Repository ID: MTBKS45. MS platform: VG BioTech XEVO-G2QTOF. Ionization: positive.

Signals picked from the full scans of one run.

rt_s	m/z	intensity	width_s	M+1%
301	113.963	2.8e2	2	-
301	207.064	2.7e2	2	-
301	335.061	2.8e2	1	-
301	156.967	2.7e2	3	-
301	141.962	2.7e2	1	-
301	455.152	3.8e2	1	-
301	457.211	3.6e2	1	-
302	154.991	3.4e2	3	-
302	439.200	4.8e2	1	-
302	133.101	4.4e2	3	-
302	440.198	2.9e2	2	29
302	182.988	2.6e2	1	-
302	207.159	5.6e2	3	-
302	495.162	2.7e2	1	-
302	192.150	3.9e2	1	-
302	421.186	3.7e2	2	-
302	209.156	3.3e2	2	-
303	128.951	4.1e2	3	-
303	113.966	2.7e2	1	-
303	159.965	2.7e2	1	-
303	130.967	5.9e2	1	-
303	141.959	4.4e2	1	-
304	110.522	3.3e2	1	-
304	154.989	3.1e2	2	-
304	335.059	2.6e2	1	-
304	457.207	3.2e2	1	-
305	199.988	3.8e2	1	-
305	171.993	4.5e2	1	-
305	159.967	2.6e2	1	-
305	158.004	4.1e2	2	-
305	191.141	2.6e2	1	-
306	225.148	5.8e2	1	-
306	207.136	4.2e2	1	-
306	207.142	2.9e2	2	-
306	137.987	2.7e2	1	-
306	207.067	2.7e2	3	-
307	176.975	2.8e2	2	-
307	512.197	3.5e2	3	-
308	182.986	4.3e2	3	-
308	199.989	3.7e2	3	-
308	175.120	3.5e2	3	-
309	154.989	3.0e2	3	-
310	130.970	3.5e2	1	-
311	325.105	4.6e2	2	-
311	158.002	4.9e2	2	-
311	171.991	3.1e2	1	-
311	128.951	3.4e2	3	-
311	196.064	2.8e2	1	-
311	171.148	4.2e2	1	-
312	182.985	3.3e2	2	-
312	191.142	3.5e2	1	-
313	169.978	2.7e2	1	-
313	113.963	4.1e2	2	-
314	128.947	3.3e2	1	-
314	191.142	4.0e2	1	-
314	141.959	4.4e2	2	-
314	171.992	3.3e2	3	-
314	159.966	2.7e2	1	-
315	182.985	4.7e2	6	-
315	159.960	2.9e2	1	-
315	130.007	2.7e2	1	-
315	199.988	4.0e2	1	-
316	336.109	3.6e2	1	-
316	156.964	2.6e2	1	-
316	323.257	2.7e2	1	-
316	137.987	2.8e2	0	-
316	342.267	3.5e2	1	-
316	199.985	2.6e2	0	-
317	184.986	2.9e2	1	-
317	171.993	3.4e2	2	-
317	141.959	4.1e2	4	-
317	111.522	2.7e2	1	-
317	279.094	4.1e2	1	-
317	158.006	2.6e2	1	-
318	398.169	4.5e2	0	-
318	575.177	3.3e2	3	-
318	543.208	4.6e2	3	-
318	202.127	4.3e2	1	-
318	138.129	3.7e2	2	-
319	138.127	3.0e2	2	-
319	171.147	2.9e2	2	-
319	159.963	3.6e2	1	-
319	207.065	3.1e2	1	-
319	252.111	2.9e2	1	-
319	112.020	4.0e2	1	-
319	451.074	3.0e2	2	-
319	398.166	5.5e2	1	-
319	202.125	4.4e2	1	-
320	154.989	4.6e2	1	-
320	141.956	3.7e2	3	-
321	171.150	3.4e2	2	-
321	171.993	3.1e2	1	-
321	543.208	3.8e2	2	-
321	191.142	3.1e2	2	-
322	110.520	3.3e2	1	-
322	182.986	4.8e2	1	-
322	236.114	3.5e2	1	-
322	171.991	3.5e2	1	-
322	279.094	3.0e2	1	-
323	112.017	6.2e2	5	-
323	141.959	5.8e2	3	-
323	171.149	3.1e2	3	-
323	169.976	4.1e2	1	-
323	171.993	3.4e2	1	-
323	158.004	3.9e2	1	-
324	182.985	3.9e2	2	-
324	503.317	2.7e2	1	-
324	156.966	2.6e2	2	-
324	171.992	3.4e2	2	-
325	209.154	3.2e2	2	-
325	154.990	3.6e2	1	-
325	199.989	3.6e2	1	-
325	323.258	3.2e2	2	-
325	544.210	2.8e2	1	-
325	137.987	2.8e2	1	-
326	182.983	3.8e2	1	-
326	209.150	2.9e2	1	-
326	184.986	2.7e2	2	-
326	323.251	2.7e2	1	-
326	163.113	2.7e2	1	-
326	112.015	3.3e2	1	-
326	317.045	3.1e2	1	-
326	169.975	3.0e2	1	-
327	182.987	4.6e2	2	-
327	189.091	2.7e2	1	-
327	113.963	4.0e2	2	-
327	158.002	3.6e2	2	-
327	199.987	2.9e2	2	-
327	394.036	2.7e2	1	-
328	141.959	4.1e2	1	-
328	207.100	2.7e2	1	-
328	163.111	3.7e2	2	-
328	133.104	2.8e2	1	-
328	189.088	3.5e2	2	-
328	526.195	4.4e2	2	-
328	171.147	2.6e2	1	-
328	171.991	3.4e2	2	-
328	507.182	3.3e2	3	-
328	189.092	3.3e2	1	-
329	366.036	2.6e2	1	-
329	581.159	4.8e2	1	-
329	133.101	3.6e2	4	-
329	597.126	3.2e2	1	-
329	526.200	6.4e2	2	-
329	199.987	4.7e2	1	-
329	159.965	2.7e2	1	-
329	560.230	2.8e2	1	-
329	421.184	5.6e2	2	-
329	596.117	5.4e2	2	62
329	182.983	4.7e2	2	-
330	141.957	4.0e2	3	-
330	128.950	4.3e2	5	-
330	171.150	2.7e2	1	-
330	192.148	2.8e2	1	-
330	130.965	6.1e2	0	-
330	137.987	3.4e2	1	-
331	169.977	4.0e2	1	-
331	130.008	3.2e2	2	-
331	159.964	2.8e2	1	-
332	543.213	5.6e2	1	34
332	137.987	2.8e2	1	-
332	154.988	2.6e2	1	-
332	156.967	2.9e2	0	-
332	184.986	3.6e2	1	-
332	171.993	2.9e2	2	-
333	199.990	3.8e2	1	-
333	111.522	3.1e2	1	-
333	141.958	4.8e2	2	-
334	207.140	4.1e2	2	-
334	199.986	4.5e2	3	-
334	128.952	3.1e2	1	-
334	130.007	2.9e2	1	-
334	335.063	2.7e2	1	-
334	559.202	6.1e2	2	-
334	169.981	3.0e2	2	-
334	112.018	6.0e2	1	-
335	154.991	4.3e2	1	-
335	141.961	2.8e2	1	-
335	171.149	2.7e2	1	-
337	113.963	4.5e2	1	-
337	199.988	3.6e2	2	-
337	182.985	5.3e2	1	-
337	141.958	5.6e2	8	-
337	171.994	3.0e2	1	-
338	137.987	3.1e2	1	-
338	159.961	3.2e2	1	-
338	184.985	3.1e2	3	-
339	154.990	3.0e2	3	-
340	169.978	3.4e2	2	-
340	182.985	4.8e2	3	-
340	128.951	4.1e2	7	-
340	159.965	2.8e2	3	-
341	663.263	3.4e2	0	-
341	199.990	4.1e2	1	-
341	171.996	2.8e2	1	-
341	179.108	2.8e2	1	-
342	128.953	4.9e2	1	-
342	171.151	2.7e2	1	-
343	171.992	3.0e2	2	-
343	154.989	4.3e2	2	-
344	110.520	2.7e2	2	-
344	199.988	3.6e2	1	-
344	159.967	2.8e2	1	-
345	158.004	3.7e2	1	-
345	113.963	3.6e2	1	-
346	181.122	2.9e2	3	-
346	184.983	3.1e2	3	-
347	141.958	5.1e2	7	-
347	156.965	3.5e2	1	-
347	158.002	3.7e2	1	-
347	199.990	3.8e2	1	-
347	110.521	3.1e2	0	-
348	128.950	5.5e2	2	-
348	111.521	3.2e2	2	-
348	158.006	2.9e2	1	-
348	182.987	4.4e2	2	-
349	154.989	5.4e2	1	-
349	158.000	4.1e2	0	-
349	159.965	3.0e2	3	-
350	154.987	2.9e2	2	-
351	182.986	5.4e2	2	-
351	156.964	2.6e2	1	-
351	169.977	4.8e2	4	-
352	199.987	4.0e2	10	-
352	169.979	4.0e2	1	-
352	158.006	2.7e2	2	-
353	110.520	3.3e2	1	-
353	159.964	3.1e2	3	-
353	130.011	2.6e2	1	-
353	182.984	5.9e2	4	-
353	171.997	3.3e2	0	-
353	171.993	5.1e2	1	-
354	110.525	3.3e2	1	-
354	113.962	3.2e2	1	-
354	207.067	3.3e2	1	-
355	137.985	2.8e2	1	-
355	158.004	4.5e2	1	-
356	199.990	4.4e2	1	-
356	169.974	2.8e2	0	-
356	182.983	5.0e2	1	-
356	111.521	3.0e2	1	-
356	159.964	3.3e2	2	-
356	156.966	2.8e2	5	-
357	158.002	3.7e2	1	-
357	199.987	3.6e2	2	-
358	182.983	3.1e2	1	-
358	128.950	4.6e2	2	-
358	169.978	3.5e2	2	-
358	110.521	3.1e2	1	-
359	137.987	3.4e2	0	-
359	141.958	6.3e2	1	-
359	184.985	4.1e2	2	-
360	159.962	3.0e2	4	-
360	182.985	5.3e2	4	-
360	184.987	3.3e2	3	15
360	171.993	3.4e2	3	-
361	169.974	3.3e2	1	-
361	199.986	3.3e2	3	-
361	113.965	3.0e2	2	-
362	169.977	4.8e2	1	-
362	154.991	5.0e2	2	-
362	110.521	3.8e2	0	-
363	111.523	3.0e2	2	-
363	182.983	4.5e2	1	-
363	128.949	3.3e2	1	-
363	113.964	3.6e2	2	-
364	137.984	2.8e2	1	-
364	111.520	2.9e2	2	-
364	199.989	4.1e2	3	-
364	128.950	3.6e2	2	-
365	154.989	3.9e2	3	-
366	141.957	4.1e2	3	-
366	264.232	4.8e2	2	-
366	219.174	3.3e2	2	-
366	215.106	2.6e2	2	-
367	137.986	2.8e2	1	-
367	158.003	4.0e2	1	-
367	184.986	3.5e2	5	-
367	159.970	2.7e2	1	-
367	156.965	3.1e2	0	-
367	169.977	3.9e2	3	-
367	171.993	3.3e2	3	-
367	159.965	2.9e2	3	-
369	128.951	4.8e2	2	-
369	141.957	4.4e2	2	-
370	158.003	4.7e2	1	-
370	156.967	3.4e2	2	-
370	199.994	3.3e2	2	-
370	279.093	3.2e2	3	-
371	199.988	3.9e2	5	-
371	154.991	3.8e2	7	-
371	159.967	3.0e2	1	-
371	169.982	2.6e2	1	-
372	182.989	2.9e2	1	-
372	141.958	5.6e2	1	-
372	163.039	4.8e2	2	-
372	184.984	4.0e2	1	-
373	156.966	2.8e2	3	-
374	113.964	5.6e2	1	-
374	199.986	3.5e2	2	-
374	184.986	3.7e2	1	-
374	154.988	3.4e2	1	-
374	171.993	4.2e2	1	-
375	130.007	2.9e2	2	-
375	112.519	2.7e2	1	-
375	113.964	3.1e2	0	-
375	171.150	2.6e2	0	-
375	111.521	3.0e2	1	-
375	199.989	4.7e2	2	-
375	184.984	3.4e2	1	-
376	154.990	4.9e2	2	-
376	184.987	4.9e2	1	-
377	226.180	5.5e2	3	-
377	111.519	3.9e2	1	-
377	169.977	3.7e2	3	-
377	158.003	4.6e2	1	-
377	199.987	5.4e2	2	-
377	154.991	4.0e2	2	-
378	156.965	3.1e2	1	-
378	184.984	4.5e2	1	-
379	199.989	3.6e2	1	-
379	113.962	3.3e2	1	-
379	111.521	2.9e2	1	-
379	128.951	5.6e2	1	-
379	171.992	4.4e2	4	-
379	110.521	2.7e2	2	-
380	182.983	5.2e2	1	-
380	169.979	3.2e2	1	-
380	182.987	4.9e2	1	-
380	141.959	4.9e2	4	-
380	111.520	3.5e2	1	-
381	158.000	3.3e2	2	-
381	113.965	4.7e2	0	-
381	169.977	3.4e2	0	-
382	137.989	3.8e2	1	-
382	182.988	3.3e2	1	-
382	182.985	4.7e2	5	-
382	184.990	3.7e2	1	-
382	171.993	4.4e2	1	8
382	184.986	4.1e2	0	-
382	110.521	3.3e2	1	-
382	139.986	2.6e2	1	-
383	159.967	3.3e2	1	-
383	111.519	3.3e2	0	-
383	199.987	5.8e2	1	-
383	171.147	3.4e2	0	-
384	110.520	3.3e2	1	-
385	113.018	2.8e2	1	-
385	159.966	4.9e2	1	-
385	137.987	3.6e2	1	-
385	158.001	3.0e2	1	-
385	111.521	2.9e2	1	-
385	154.989	5.1e2	3	-
385	128.952	3.3e2	3	-
385	199.985	3.1e2	1	24
386	199.989	5.7e2	1	-
386	130.007	2.7e2	0	-
386	169.977	3.3e2	5	-
386	159.958	2.7e2	1	-
387	184.983	3.2e2	1	-
387	110.521	2.8e2	3	-
388	158.002	3.4e2	2	-
388	137.987	3.5e2	3	-
388	184.986	3.3e2	2	-
388	112.518	2.7e2	1	-
389	176.970	2.9e2	1	-
389	137.986	4.4e2	1	-
389	184.990	3.2e2	1	-
389	156.964	2.7e2	1	-
390	159.964	3.7e2	2	-
390	184.987	3.5e2	1	-
391	154.988	3.0e2	1	-
391	141.959	5.4e2	5	-
391	156.965	3.2e2	1	-
391	110.520	2.6e2	2	-
391	154.990	4.3e2	2	-
392	130.009	3.3e2	0	-
392	169.978	3.8e2	3	-
393	128.950	4.8e2	2	-
393	110.520	3.6e2	1	-
393	199.988	3.7e2	2	-
393	158.003	4.1e2	7	-
394	111.520	3.0e2	1	-
394	137.987	2.7e2	2	-
394	130.006	3.1e2	1	-
394	137.989	2.9e2	1	-
395	141.962	4.0e2	1	-
395	184.986	3.7e2	5	-
395	199.990	3.3e2	1	-
395	199.985	3.1e2	1	-
396	111.523	3.3e2	1	-
397	154.990	4.7e2	3	-
397	128.953	3.6e2	2	-
397	199.987	6.0e2	0	-
398	159.963	2.7e2	1	-
398	137.985	2.8e2	1	-
398	158.004	3.7e2	2	-
398	184.984	2.9e2	1	-
398	141.959	5.3e2	7	-
398	156.966	3.0e2	3	-
